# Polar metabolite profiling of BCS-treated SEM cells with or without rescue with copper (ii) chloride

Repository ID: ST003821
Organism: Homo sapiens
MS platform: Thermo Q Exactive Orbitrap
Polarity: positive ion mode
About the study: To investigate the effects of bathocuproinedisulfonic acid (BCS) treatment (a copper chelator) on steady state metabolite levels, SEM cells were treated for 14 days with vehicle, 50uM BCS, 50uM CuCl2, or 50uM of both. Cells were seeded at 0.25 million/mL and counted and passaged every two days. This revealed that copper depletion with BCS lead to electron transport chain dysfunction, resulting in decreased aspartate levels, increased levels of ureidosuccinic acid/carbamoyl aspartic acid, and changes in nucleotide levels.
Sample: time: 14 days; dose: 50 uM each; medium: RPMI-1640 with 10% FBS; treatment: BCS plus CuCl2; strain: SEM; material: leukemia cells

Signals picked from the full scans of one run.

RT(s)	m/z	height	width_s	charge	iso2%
262	252.159	5.0e4	15	-	-
263	395.993	1.5e5	36	-	-
263	450.585	9.8e4	26	-	-
263	354.151	6.8e4	15	-	-
263	126.091	6.6e4	19	-	-
263	159.113	5.1e4	15	-	-
265	136.062	3.7e5	19	-	-
265	215.102	2.5e5	19	-	-
265	200.055	9.4e4	20	-	-
265	442.036	8.8e4	10	-	-
265	254.121	6.0e4	23	-	-
266	260.076	1.7e5	39	-	-
266	230.139	7.2e4	32	-	-
266	161.107	5.4e4	32	-	-
267	536.166	1.6e5	215	-	-
267	246.114	1.3e5	55	-	-
267	274.274	9.0e4	7	-	-
267	255.050	7.2e4	13	-	-
267	144.065	7.2e4	28	-	-
267	185.044	6.1e4	12	-	-
269	492.985	1.7e5	106	-	-
269	185.117	8.2e4	10	-	-
270	157.097	2.9e5	10	-	-
270	175.144	1.2e5	7	-	-
270	119.085	9.3e4	39	-	-
270	141.091	8.4e4	80	-	-
270	257.149	7.3e4	12	-	-
270	137.023	6.6e4	36	-	-
270	144.175	6.5e4	10	-	-
272	369.001	7.5e4	60	-	-
272	221.116	7.5e4	15	-	-
272	746.602	7.1e4	12	-	-
272	123.117	6.4e4	22	-	-
272	313.175	6.1e4	10	-	-
273	446.002	6.2e5	69	-	-
273	155.081	2.3e5	9	-	-
273	210.134	2.1e5	23	-	-
273	392.982	1.1e5	25	-	-
273	71.085	5.3e4	23	-	-
275	158.190	3.8e5	19	-	-
275	148.060	2.6e5	51	-	-
275	413.942	1.8e5	26	-	-
275	844.941	1.2e5	48	-	-
275	124.039	7.3e4	15	-	-
275	434.331	7.1e4	19	-	-
275	128.034	6.8e4	9	-	-
275	196.126	6.8e4	19	-	-
275	136.105	6.6e4	22	-	-
275	178.050	6.3e4	42	-	-
275	168.065	5.8e4	15	-	-
275	197.153	5.6e4	10	-	-
276	129.066	6.0e5	17	-	-
276	89.995	3.3e5	20	-	-
276	818.924	7.3e4	29	-	-
276	181.158	6.7e4	9	-	-
276	160.097	5.8e4	16	-	-
278	173.044	4.9e5	34	-	-
278	120.065	2.2e5	36	-	-
278	304.247	1.2e5	35	-	-
278	173.092	1.0e5	12	-	-
278	381.990	9.8e4	29	-	-
278	111.055	8.8e4	22	-	-
278	293.195	7.1e4	34	-	-
278	107.386	6.9e4	29	-	-
279	146.117	1.2e5	32	-	-
281	155.034	4.0e5	28	-	-
281	241.154	3.7e5	32	-	-
281	218.139	2.1e5	29	-	-
281	162.055	1.9e5	17	-	-
281	187.108	6.6e4	28	-	-
282	396.959	1.4e5	20	-	-
282	227.085	8.2e4	17	-	-
282	146.081	6.6e4	15	-	-
282	178.035	5.3e4	13	-	-
284	198.087	1.6e5	58	-	-
284	398.009	1.1e5	57	-	-
284	493.980	9.2e4	15	-	-
284	267.050	6.5e4	19	-	-
284	252.997	6.2e4	25	-	-
285	180.065	2.2e5	17	-	-
285	204.086	8.9e4	12	-	-
285	177.055	7.2e4	23	-	-
285	202.144	5.6e4	10	-	-
286	245.095	2.5e5	32	-	-
288	125.071	4.6e5	19	-	-
288	202.107	3.1e5	77	-	-
288	415.971	1.8e5	23	-	-
288	184.097	1.7e5	55	-	-
288	414.229	1.5e5	25	-	-
288	393.290	1.3e5	36	-	-
288	253.154	1.1e5	22	-	-
288	442.036	9.9e4	19	-	-
288	249.184	9.6e4	26	-	-
288	397.979	8.2e4	15	-	-
288	242.158	7.5e4	12	-	-
288	298.110	6.9e4	29	-	-
289	90.108	4.5e5	36	-	-
289	150.128	2.5e5	95	-	-
289	414.074	1.2e5	25	-	-
289	215.139	1.1e5	50	-	-
